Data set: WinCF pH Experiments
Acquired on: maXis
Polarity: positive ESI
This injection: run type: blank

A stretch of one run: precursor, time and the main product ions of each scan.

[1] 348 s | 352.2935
faint, below 15%	331.202 315.007 314.161 278.147 261.189 256.257 230.137 217.121 210.154 205.000 98.984
moderate, 15-50%	265.273
intense, above 50% of base peak	264.270 184.074

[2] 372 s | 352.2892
faint, below 15%	293.207 265.272 254.160 236.858 225.098 219.250 205.153 185.076 166.101 125.001 124.020 95.080
intense, above 50% of base peak	264.268 184.073

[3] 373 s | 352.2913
faint, below 15%	335.306 305.202 266.185 250.245 193.989 135.116 94.073 86.869 44.980
moderate, 15-50%	265.272 185.076 125.000
intense, above 50% of base peak	264.268 184.073

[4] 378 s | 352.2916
faint, below 15%	312.111 265.270 247.843 217.195 185.075 184.035 182.929 181.124 178.172 133.065 99.063 95.090
moderate, 15-50%	264.270
intense, above 50% of base peak	184.073

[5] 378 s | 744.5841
faint, below 15%	606.560 605.550 604.545 520.507 409.239 322.250 264.273 204.079 183.963 163.835 126.079 53.941
moderate, 15-50%	603.533
intense, above 50% of base peak	184.072

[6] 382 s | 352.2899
faint, below 15%	294.213 291.135 265.270 256.263 189.074 185.076 177.004 175.113 141.971 131.087 125.001 76.048
intense, above 50% of base peak	264.269 184.074

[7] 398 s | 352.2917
faint, below 15%	345.181 310.141 293.201 265.310 219.065 185.074 176.964 166.063 141.148 124.116 123.119
moderate, 15-50%	265.272
intense, above 50% of base peak	264.268 184.073

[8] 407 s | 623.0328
moderate, 15-50%	541.023 477.987 415.982 319.895 312.940 311.255 278.854 265.265 184.075 164.925 163.021 104.105
intense, above 50% of base peak	623.030 540.008

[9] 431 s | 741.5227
faint, below 15%	683.460 620.621 604.532 602.523 601.523 600.547 577.510 408.275 366.145 164.009 133.079 131.082
moderate, 15-50%	603.534
intense, above 50% of base peak	184.073

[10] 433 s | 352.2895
faint, below 15%	289.229 266.271 256.265 230.158 217.981 201.170 185.074 184.046 123.118 102.003 93.071
moderate, 15-50%	265.272
intense, above 50% of base peak	264.269 184.073

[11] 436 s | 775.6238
faint, below 15%	423.213 390.287 388.298 387.281 361.285 349.277 338.283 287.265 186.076 185.076 164.008 125.000 104.106
intense, above 50% of base peak	184.074

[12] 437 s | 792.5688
faint, below 15%	790.618 789.640 788.603 605.673 567.132 421.269 352.286 204.090 186.078 185.074 183.906
moderate, 15-50%	606.554 605.549
intense, above 50% of base peak	184.074

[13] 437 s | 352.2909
faint, below 15%	350.270 305.287 294.185 267.153 265.274 193.196 185.077 163.148 152.117 149.024 140.146
moderate, 15-50%	264.267 256.270
intense, above 50% of base peak	184.073

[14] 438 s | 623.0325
moderate, 15-50%	621.468 521.463 480.339 371.343 361.232 359.247 353.947 353.069 303.234 282.275 252.262 154.052
intense, above 50% of base peak	623.038 540.011

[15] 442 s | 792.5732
faint, below 15%	792.573 789.605 653.557 607.563 604.535 587.538 352.287 339.296 202.851 184.107
moderate, 15-50%	606.551 605.550 185.076
intense, above 50% of base peak	184.073

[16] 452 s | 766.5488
faint, below 15%	708.510 627.534 578.612 577.527 341.319 325.168 232.907 218.918 211.147 164.004 93.000
moderate, 15-50%	186.075 185.077
intense, above 50% of base peak	184.073

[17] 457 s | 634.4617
moderate, 15-50%	612.453 506.557 464.365 458.349 368.389 365.316 307.223 302.816 268.311 184.073 182.147 135.088 123.941
intense, above 50% of base peak	634.463

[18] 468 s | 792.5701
faint, below 15%	653.536 607.552 267.267 265.251 186.076 185.079
moderate, 15-50%	606.555 605.548
intense, above 50% of base peak	184.073

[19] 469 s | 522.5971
faint, below 15%	357.238 339.231 324.315 293.143 272.258 270.317 268.102 255.969 245.230 222.017 184.074 155.013 145.095
intense, above 50% of base peak	522.598

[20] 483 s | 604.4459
intense, above 50% of base peak	604.453 567.122 526.974 359.247 339.187 337.114 321.208 307.231 305.262 215.085 151.098 134.092 104.105 97.065

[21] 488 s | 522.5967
faint, below 15%	519.472 443.277 441.371 425.407 323.145 264.266 239.087 204.911 184.073 173.098 140.143 133.090 105.069
intense, above 50% of base peak	522.596

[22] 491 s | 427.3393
faint, below 15%	343.163 340.231 295.161 278.204 217.157 169.159 158.971 137.136 136.931
moderate, 15-50%	425.315 325.297 324.326 180.189
intense, above 50% of base peak	427.341

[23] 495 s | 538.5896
faint, below 15%	506.349 478.258 472.101 461.310 443.298 397.365 380.953 283.323 271.232 217.062 212.089 133.083
moderate, 15-50%	282.314
intense, above 50% of base peak	538.590

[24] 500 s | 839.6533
faint, below 15%	782.562 578.548 374.234 335.245 208.005 186.082 174.154 98.984
moderate, 15-50%	756.546 579.545 577.530 204.088 185.078
intense, above 50% of base peak	184.074

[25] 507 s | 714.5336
faint, below 15%	670.639 555.510 338.298 231.173 150.062 146.981 135.112
moderate, 15-50%	577.771 577.519 575.503 339.289 337.272 239.234
intense, above 50% of base peak	184.074

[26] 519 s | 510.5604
faint, below 15%	508.551 493.545 301.140 263.152 258.275 256.287 254.280 191.060 154.158 153.099 138.071 111.115
moderate, 15-50%	282.312
intense, above 50% of base peak	510.558

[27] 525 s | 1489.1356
faint, below 15%	674.304
moderate, 15-50%	1350.214 788.604 763.608 762.607 761.587 758.589 757.547 746.628 735.575 734.569 512.198 184.071
intense, above 50% of base peak	760.588

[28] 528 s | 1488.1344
faint, below 15%	735.550 512.193
moderate, 15-50%	1347.750 1307.238 787.594 762.596 759.574 758.564 734.566 652.321 647.031 368.144
intense, above 50% of base peak	761.584 760.582

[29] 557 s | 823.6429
faint, below 15%	762.584 683.585 639.487 541.304 522.585 483.539 384.267 272.108 213.212 185.072 146.974 144.013 124.999
intense, above 50% of base peak	184.074

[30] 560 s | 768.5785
faint, below 15%	768.589 766.532 724.482 710.516 709.510 707.492 628.546 625.517 563.533 185.075 146.980
moderate, 15-50%	164.009
intense, above 50% of base peak	184.073

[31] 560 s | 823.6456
faint, below 15%	823.638 820.605 680.512 646.659 510.393 264.289 204.092 186.077 166.063 133.086 72.999
moderate, 15-50%	222.020 185.076
intense, above 50% of base peak	184.073

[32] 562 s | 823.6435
faint, below 15%	820.599 763.496 645.470 538.605 524.582 510.553 463.345 415.296 222.011 165.014 125.010 104.103
moderate, 15-50%	823.639
intense, above 50% of base peak	184.073

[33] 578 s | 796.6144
faint, below 15%	796.625 794.600 655.563 602.573 539.593 522.597 510.561 478.337 404.359 403.432 185.079 164.010 124.998
intense, above 50% of base peak	184.073

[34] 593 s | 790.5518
faint, below 15%	788.617 787.599 734.533 607.553 606.558 603.536 522.596 511.560 265.272 186.078
moderate, 15-50%	605.551 510.556 185.076
intense, above 50% of base peak	184.074

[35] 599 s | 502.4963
faint, below 15%	499.419 431.361 415.330 385.020 321.195 279.007 231.085 195.094 139.110 135.003 94.063
moderate, 15-50%	500.521 291.723
intense, above 50% of base peak	502.496

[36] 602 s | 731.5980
faint, below 15%	525.443 512.569 511.548 385.312 340.298 339.286 337.273 308.285 252.130 251.157 185.077 143.012 125.002
intense, above 50% of base peak	184.073

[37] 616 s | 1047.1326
faint, below 15%	536.573 522.599 512.568 510.623 510.465 510.386 496.549 481.660 355.190 187.079
moderate, 15-50%	511.562
intense, above 50% of base peak	510.561

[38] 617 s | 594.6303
faint, below 15%	479.260 363.029 123.095
moderate, 15-50%	592.589 592.544 592.449 591.553 324.179 282.281 271.141 265.270 264.298 252.270
intense, above 50% of base peak	264.269

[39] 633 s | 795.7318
faint, below 15%	737.547 697.610 494.580 261.168 260.208 185.140 176.114 164.002 130.060
moderate, 15-50%	536.569 511.559 510.561
intense, above 50% of base peak	260.164 184.075

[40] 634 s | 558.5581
faint, below 15%	556.584 554.840 553.202 513.470 495.597 467.926 425.908 352.199 344.221 303.151 133.086 132.106 115.059
intense, above 50% of base peak	558.558

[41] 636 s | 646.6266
faint, below 15%	510.573 475.082 298.143 281.273 268.298 231.127 110.079
moderate, 15-50%	646.632 644.619 643.581 263.252 164.114 111.093
intense, above 50% of base peak	264.267

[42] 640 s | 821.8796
moderate, 15-50%	760.225 538.590 511.572 510.606 510.560 286.228 286.180 284.165 221.132 184.074 164.008
intense, above 50% of base peak	537.573 536.573 288.196

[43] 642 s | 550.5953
moderate, 15-50%	533.536 511.567 510.557 492.551 456.955 296.329 282.306 228.239 225.234 209.102 193.012 166.097 123.115
intense, above 50% of base peak	550.598

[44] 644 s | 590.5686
faint, below 15%	488.427 410.271
moderate, 15-50%	588.549 587.535 553.510 541.501 363.387 361.155 354.350 327.335 317.176 310.312 124.092
intense, above 50% of base peak	590.568

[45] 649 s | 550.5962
moderate, 15-50%	510.565 484.349 296.330 286.319 284.297 282.318 268.302 254.278 208.890 177.110 139.120
intense, above 50% of base peak	550.598 511.561 492.555

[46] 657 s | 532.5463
moderate, 15-50%	530.554 515.762 485.425 391.227 270.321 266.290 242.937 200.042 166.097 121.066
intense, above 50% of base peak	532.546 431.379 284.296 124.084

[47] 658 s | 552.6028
faint, below 15%	549.431 493.557 321.191 268.324 226.263 167.097
moderate, 15-50%	511.563 506.568 492.552 371.244 135.012
intense, above 50% of base peak	552.610 550.592 296.329

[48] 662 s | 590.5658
faint, below 15%	467.374 335.228 305.267 286.316 243.147 193.089 167.141
moderate, 15-50%	588.418 540.672 525.655 280.288 159.064 153.139
intense, above 50% of base peak	590.562

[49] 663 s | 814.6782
moderate, 15-50%	812.520 797.716 635.616 634.609 617.606 616.603 370.371 265.270 252.269 216.927
intense, above 50% of base peak	619.524 264.270 208.001 184.071

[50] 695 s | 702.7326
faint, below 15%	702.736 700.708 645.625 343.153 341.340 303.024 282.317 279.300 267.168 181.141 137.155
moderate, 15-50%	340.341 121.122
intense, above 50% of base peak	339.337

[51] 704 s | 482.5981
moderate, 15-50%	441.292 317.230 284.332 282.324 257.207 245.194 240.162 239.189 230.278 228.268 191.063 117.111
intense, above 50% of base peak	480.588 254.319

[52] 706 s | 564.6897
intense, above 50% of base peak	564.686 562.614 522.647 407.803 363.327 326.381 282.352 269.138 267.312 205.072 162.105 153.094 133.107 101.076

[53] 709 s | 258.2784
faint, below 15%	192.142 172.078 159.061 147.064 146.062 135.090 134.055 133.051 132.046
moderate, 15-50%	189.077 188.069 186.053 176.066
intense, above 50% of base peak	175.062

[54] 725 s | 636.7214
faint, below 15%	634.815 421.878 413.234 354.426 278.325 268.301 266.319 252.304 227.288 152.996 109.117
moderate, 15-50%	282.324 265.313
intense, above 50% of base peak	264.307

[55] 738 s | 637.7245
faint, below 15%	538.676 483.592 312.327 283.324 254.315 252.309 250.288 211.235 166.189 135.024 111.133
moderate, 15-50%	282.319 265.307
intense, above 50% of base peak	264.305

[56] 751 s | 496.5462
faint, below 15%	494.564 479.544 478.540 415.120 286.318 283.316 282.319 272.296 268.299 258.277 255.288 254.288 240.268
intense, above 50% of base peak	496.545

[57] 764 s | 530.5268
faint, below 15%	528.655 528.545 517.698 487.352 464.223 450.801 394.219 343.237 309.133 261.141 258.066 180.966 170.960
intense, above 50% of base peak	530.526

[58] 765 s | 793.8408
faint, below 15%	285.227 229.116
moderate, 15-50%	539.579 509.547 482.524 288.194 287.238 287.186 286.309 286.178 218.921 184.070 164.008
intense, above 50% of base peak	508.544

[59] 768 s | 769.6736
faint, below 15%	769.681 627.535 552.539 509.541 310.305 281.123 265.099 212.971 208.137 173.117 164.008 110.072
moderate, 15-50%	261.165
intense, above 50% of base peak	260.167

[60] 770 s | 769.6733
faint, below 15%	767.821 766.842 628.544 509.553 482.532 467.291 341.304 262.170 211.081 164.010
moderate, 15-50%	627.537 261.165 184.072
intense, above 50% of base peak	260.163
